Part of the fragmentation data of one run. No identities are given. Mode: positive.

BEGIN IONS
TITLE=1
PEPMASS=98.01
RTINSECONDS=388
77.9994 15
87.0046 100
90.9480 8
96.0097 4
END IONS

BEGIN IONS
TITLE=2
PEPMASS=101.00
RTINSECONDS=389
83.0497 100
84.0895 4
89.0026 52
90.0013 6
98.0078 19
END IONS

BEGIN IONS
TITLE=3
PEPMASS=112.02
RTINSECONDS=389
88.0048 7
88.9530 11
89.0026 100
98.0078 40
END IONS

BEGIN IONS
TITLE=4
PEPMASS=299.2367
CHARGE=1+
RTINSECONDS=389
81.0706 17
85.0653 37
95.0861 20
107.0862 7
109.1017 11
121.1019 7
131.0856 15
133.1012 13
135.1170 11
145.1015 7
147.1170 21
149.1326 30
157.1019 7
159.1171 37
161.1325 58
171.1165 23
173.1333 7
175.1117 6
175.1485 26
185.1328 19
189.1278 17
197.1326 6
199.1479 14
211.1480 14
225.1636 19
281.2262 100
282.2793 20
299.2369 49
END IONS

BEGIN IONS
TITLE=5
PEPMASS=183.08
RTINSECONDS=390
105.0339 100
113.9640 32
131.9744 6
141.9587 12
155.9748 4
159.9691 6
183.0805 36
END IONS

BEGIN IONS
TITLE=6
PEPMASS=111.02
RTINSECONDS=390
78.9995 5
87.0047 7
88.0048 100
93.0705 5
97.0100 36
END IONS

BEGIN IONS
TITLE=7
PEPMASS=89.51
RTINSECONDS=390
75.4967 5
77.9994 17
87.0046 100
END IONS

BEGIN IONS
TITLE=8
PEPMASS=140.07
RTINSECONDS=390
80.9457 2
88.9531 1
98.9561 1
98.9622 1
98.9760 2
111.9688 10
114.0892 5
116.9653 10
116.9740 8
140.0683 100
END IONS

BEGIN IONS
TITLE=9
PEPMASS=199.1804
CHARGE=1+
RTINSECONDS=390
83.0861 26
97.0658 6
97.1020 7
100.0763 90
107.0859 5
109.1017 5
111.1172 71
117.1027 6
163.1485 5
199.1809 100
END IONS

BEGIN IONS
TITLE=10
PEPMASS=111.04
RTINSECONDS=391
78.9996 5
88.0048 100
97.0100 32
END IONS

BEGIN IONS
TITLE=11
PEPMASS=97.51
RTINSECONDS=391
77.0018 7
86.0072 100
90.9482 9
95.0123 9
95.9748 5
END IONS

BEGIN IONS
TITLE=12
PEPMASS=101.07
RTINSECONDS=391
83.0498 100
89.0026 42
90.0013 14
98.0078 16
99.0067 5
101.0714 27
END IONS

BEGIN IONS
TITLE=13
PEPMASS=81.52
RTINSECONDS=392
75.1057 8
79.0184 100
79.0549 78
END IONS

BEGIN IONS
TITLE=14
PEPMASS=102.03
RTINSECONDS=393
79.0185 100
88.0239 30
END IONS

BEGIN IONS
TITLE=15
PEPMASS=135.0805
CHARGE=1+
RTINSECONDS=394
79.0549 48
89.0606 6
91.0549 10
93.0706 24
95.0496 36
105.0701 7
107.0495 55
107.0859 100
123.1196 6
128.1675 6
135.0806 67
END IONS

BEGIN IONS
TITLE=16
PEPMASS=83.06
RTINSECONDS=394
80.0352 7
83.0609 100
END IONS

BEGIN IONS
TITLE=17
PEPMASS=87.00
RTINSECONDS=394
87.0045 32
87.0446 100
87.0560 29
87.0922 5
END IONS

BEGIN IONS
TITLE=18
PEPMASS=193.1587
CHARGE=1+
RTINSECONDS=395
81.0705 6
93.0705 7
95.0496 8
95.0859 14
97.1017 5
99.0812 5
106.8811 4
107.0860 13
109.0651 39
109.1016 15
111.0811 4
119.0860 16
123.0810 4
123.1167 27
126.0028 4
133.1014 17
135.1172 23
137.0600 6
137.0963 7
149.1332 14
151.1118 4
171.9772 4
175.1482 43
193.1586 100
END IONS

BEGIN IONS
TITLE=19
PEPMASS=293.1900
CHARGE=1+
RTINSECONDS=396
91.0547 7
93.0704 5
95.0860 6
105.0703 12
107.0859 6
119.0858 12
121.0651 16
133.1013 34
135.0806 5
147.0805 100
147.1170 4
159.0805 4
161.0961 12
171.0805 18
173.0962 82
197.0962 8
199.1118 8
211.1118 5
223.1116 8
225.1272 5
237.1275 7
265.1586 6
293.1894 33
END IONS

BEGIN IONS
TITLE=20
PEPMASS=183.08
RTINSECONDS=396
105.0339 100
113.9640 32
131.9746 6
141.9588 11
155.9748 5
159.9694 6
183.0806 32
END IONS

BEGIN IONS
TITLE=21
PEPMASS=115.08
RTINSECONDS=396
87.0448 4
90.9481 5
91.9485 5
97.0654 100
END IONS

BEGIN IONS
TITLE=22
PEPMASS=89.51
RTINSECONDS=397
75.4968 6
77.9994 27
87.0046 100
END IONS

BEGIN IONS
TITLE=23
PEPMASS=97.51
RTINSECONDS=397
77.0019 35
79.0552 25
84.0035 5
86.0072 100
90.9483 8
END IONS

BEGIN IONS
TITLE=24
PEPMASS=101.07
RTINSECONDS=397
83.0498 100
83.0861 4
89.0024 32
90.0014 15
98.0078 7
101.0716 37
END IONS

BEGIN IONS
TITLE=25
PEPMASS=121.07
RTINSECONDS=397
91.0548 35
93.0706 100
95.0497 6
END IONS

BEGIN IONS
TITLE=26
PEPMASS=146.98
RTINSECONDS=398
91.0545 5
105.9541 13
123.9646 100
END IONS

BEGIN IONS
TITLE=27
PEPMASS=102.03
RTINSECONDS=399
79.0186 100
84.0532 7
88.0239 22
90.0014 10
91.0013 4
END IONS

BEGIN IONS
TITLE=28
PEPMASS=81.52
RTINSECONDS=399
79.0184 80
79.0549 100
END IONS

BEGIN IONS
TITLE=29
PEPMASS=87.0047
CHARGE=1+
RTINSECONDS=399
85.0078 16
87.0046 100
END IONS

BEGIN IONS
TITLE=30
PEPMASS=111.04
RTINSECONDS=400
78.9994 5
88.0048 100
97.0101 32
END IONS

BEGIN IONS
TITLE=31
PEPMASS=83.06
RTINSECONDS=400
80.0350 5
83.0610 100
END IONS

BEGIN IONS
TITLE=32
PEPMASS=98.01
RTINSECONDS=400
77.9992 17
86.0071 9
87.0047 100
90.9483 11
END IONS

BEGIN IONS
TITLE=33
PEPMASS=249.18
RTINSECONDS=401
118.0786 5
133.1015 4
137.0601 4
150.0675 29
160.1248 5
161.0962 100
193.1225 59
231.1375 4
END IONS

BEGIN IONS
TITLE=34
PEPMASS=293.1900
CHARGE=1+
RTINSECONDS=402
91.0548 8
93.0704 5
95.0861 5
105.0703 11
107.0856 6
119.0858 11
121.0652 14
133.1014 37
135.0805 5
147.0806 100
147.1169 5
159.0798 5
161.0963 15
171.0806 20
171.1168 4
173.0963 87
197.0963 7
199.1117 9
211.1118 7
223.1117 8
237.1277 7
251.1437 4
265.1596 5
293.1888 30
END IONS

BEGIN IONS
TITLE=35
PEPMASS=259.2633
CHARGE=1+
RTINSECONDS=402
83.0862 77
85.1016 13
97.1017 100
111.1170 36
125.1326 6
END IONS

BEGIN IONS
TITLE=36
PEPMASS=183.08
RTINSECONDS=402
105.0340 100
113.9640 31
131.9743 6
141.9587 11
155.9748 5
159.9693 7
183.0806 31
END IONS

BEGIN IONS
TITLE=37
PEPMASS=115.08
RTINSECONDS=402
79.0550 4
90.9482 5
91.9489 5
97.0291 4
97.0653 100
97.1017 4
END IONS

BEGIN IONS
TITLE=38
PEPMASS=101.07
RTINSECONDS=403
83.0498 100
89.0025 38
90.0014 4
98.0079 6
99.0065 4
101.0715 46
END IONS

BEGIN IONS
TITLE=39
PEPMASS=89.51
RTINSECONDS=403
75.4967 5
77.9994 31
87.0047 100
END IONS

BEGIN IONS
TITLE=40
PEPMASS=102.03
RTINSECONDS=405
78.9201 4
79.0185 100
88.0237 37
90.0013 8
END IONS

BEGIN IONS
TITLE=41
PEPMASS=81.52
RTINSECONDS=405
79.0186 91
79.0548 100
END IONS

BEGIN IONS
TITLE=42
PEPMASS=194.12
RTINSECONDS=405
113.9640 3
129.9822 2
135.0441 34
194.1175 100
END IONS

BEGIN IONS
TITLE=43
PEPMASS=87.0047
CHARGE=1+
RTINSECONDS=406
87.0047 18
87.0446 100
87.0558 29
END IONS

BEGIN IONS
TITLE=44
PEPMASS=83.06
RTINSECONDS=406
81.0340 4
83.0610 100
END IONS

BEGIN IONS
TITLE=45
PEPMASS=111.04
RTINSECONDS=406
78.9995 6
87.0046 5
88.0048 100
93.0704 4
97.0100 34
END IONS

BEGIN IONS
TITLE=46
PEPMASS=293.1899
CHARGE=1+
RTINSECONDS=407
91.0549 10
95.0860 7
105.0705 12
107.0859 6
119.0856 6
121.0652 11
133.1015 34
147.0806 100
161.0962 11
171.0810 16
173.0962 77
197.0972 7
199.1124 7
211.1124 6
223.1114 7
237.1272 7
265.1584 5
293.1876 29
END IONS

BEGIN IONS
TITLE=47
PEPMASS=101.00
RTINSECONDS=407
83.0498 100
89.0026 75
90.0010 4
98.0078 19
END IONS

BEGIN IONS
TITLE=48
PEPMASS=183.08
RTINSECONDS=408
105.0340 100
113.9641 34
131.9745 6
141.9587 13
155.9748 5
159.9694 6
183.0807 32
END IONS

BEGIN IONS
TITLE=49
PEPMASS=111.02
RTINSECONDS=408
87.0046 8
88.0048 100
97.0101 30
END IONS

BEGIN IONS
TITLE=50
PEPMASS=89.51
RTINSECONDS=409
75.4967 5
77.9994 28
87.0046 100
END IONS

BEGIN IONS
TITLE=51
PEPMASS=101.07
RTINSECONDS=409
83.0498 100
89.0026 25
90.0013 11
98.0078 13
101.0714 35
END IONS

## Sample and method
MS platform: Q Exactive
Material: mixture of 137 standard compounds
Run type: standard
Method: Q Exactive
Dose: 1 uM
Study: 137 Standarts QE No Background
Keywords: Calibration Curve, 137 Standards
